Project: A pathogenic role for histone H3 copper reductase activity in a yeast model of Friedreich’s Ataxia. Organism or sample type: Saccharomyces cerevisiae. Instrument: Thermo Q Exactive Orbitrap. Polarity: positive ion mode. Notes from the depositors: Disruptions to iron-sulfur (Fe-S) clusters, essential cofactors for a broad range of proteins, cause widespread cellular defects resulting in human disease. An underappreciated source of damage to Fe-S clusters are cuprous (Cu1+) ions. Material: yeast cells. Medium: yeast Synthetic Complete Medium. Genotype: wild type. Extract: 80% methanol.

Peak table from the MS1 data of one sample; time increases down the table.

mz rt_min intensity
86.061 3.07 1.2e5
274.139 3.07 1.1e5
273.144 3.07 9.1e4
448.264 3.07 8.6e4
181.108 3.07 8.5e4
168.069 3.07 7.3e4
141.066 3.12 1.3e6
239.175 3.12 8.2e5
190.083 3.12 2.9e5
377.145 3.12 2.6e5
234.133 3.12 2.3e5
357.212 3.12 2.3e5
113.071 3.12 1.5e5
320.160 3.12 1.4e5
115.087 3.12 1.0e5
245.113 3.12 9.7e4
186.076 3.12 7.2e4
160.043 3.17 1.3e6
190.177 3.17 7.3e5
150.055 3.17 5.4e5
202.053 3.17 1.8e5
121.040 3.17 1.8e5
154.097 3.17 1.7e5
551.256 3.17 1.5e5
322.197 3.17 1.3e5
199.108 3.17 1.2e5
305.085 3.17 1.1e5
117.055 3.17 9.4e4
117.037 3.17 9.3e4
226.128 3.17 7.6e4
335.126 3.17 7.1e4
276.101 3.22 2.9e5
189.898 3.22 1.1e5
273.217 3.22 8.8e4
151.061 3.22 8.2e4
298.177 3.22 5.9e4
190.039 3.27 8.8e5
196.063 3.27 7.3e5
190.076 3.27 6.6e5
343.197 3.27 5.0e5
207.134 3.27 4.4e5
230.247 3.27 4.1e5
190.091 3.27 2.7e5
461.253 3.27 2.3e5
235.165 3.27 1.7e5
312.130 3.27 1.6e5
289.139 3.27 1.4e5
250.128 3.27 1.1e5
199.180 3.27 1.1e5
331.197 3.27 9.5e4
189.114 3.27 9.3e4
85.065 3.27 8.2e4
208.118 3.27 7.9e4
550.199 3.27 7.3e4
161.100 3.27 7.2e4
314.146 3.27 6.2e4
190.137 3.32 9.7e5
400.210 3.32 5.8e5
191.105 3.32 5.5e5
190.119 3.32 5.1e5
441.208 3.32 4.2e5
370.208 3.32 3.6e5
190.131 3.32 3.2e5
471.219 3.32 3.2e5
204.069 3.32 2.6e5
480.247 3.32 2.3e5
270.157 3.32 2.3e5
175.090 3.32 1.3e5
440.250 3.32 1.2e5
216.103 3.32 1.1e5
144.121 3.32 8.1e4
73.052 3.32 7.7e4
313.175 3.32 7.7e4
453.244 3.32 7.6e4
290.170 3.37 1.4e6
293.170 3.37 9.5e5
316.186 3.37 7.4e5
113.035 3.37 3.1e5
366.213 3.37 2.9e5
521.246 3.37 2.6e5
221.149 3.37 2.5e5
373.208 3.37 2.3e5
275.075 3.37 2.1e5
190.316 3.37 1.4e5
449.260 3.37 1.3e5
291.142 3.37 1.1e5
401.189 3.37 1.1e5
442.192 3.37 1.1e5
315.158 3.37 1.1e5
431.199 3.37 1.1e5
335.181 3.37 8.5e4
463.160 3.37 8.2e4
478.286 3.37 7.7e4
245.059 3.37 7.6e4
189.096 3.37 7.1e4
276.195 3.37 7.1e4
212.090 3.42 1.4e6
286.176 3.42 1.2e6
234.077 3.42 1.1e6
190.037 3.42 9.6e5
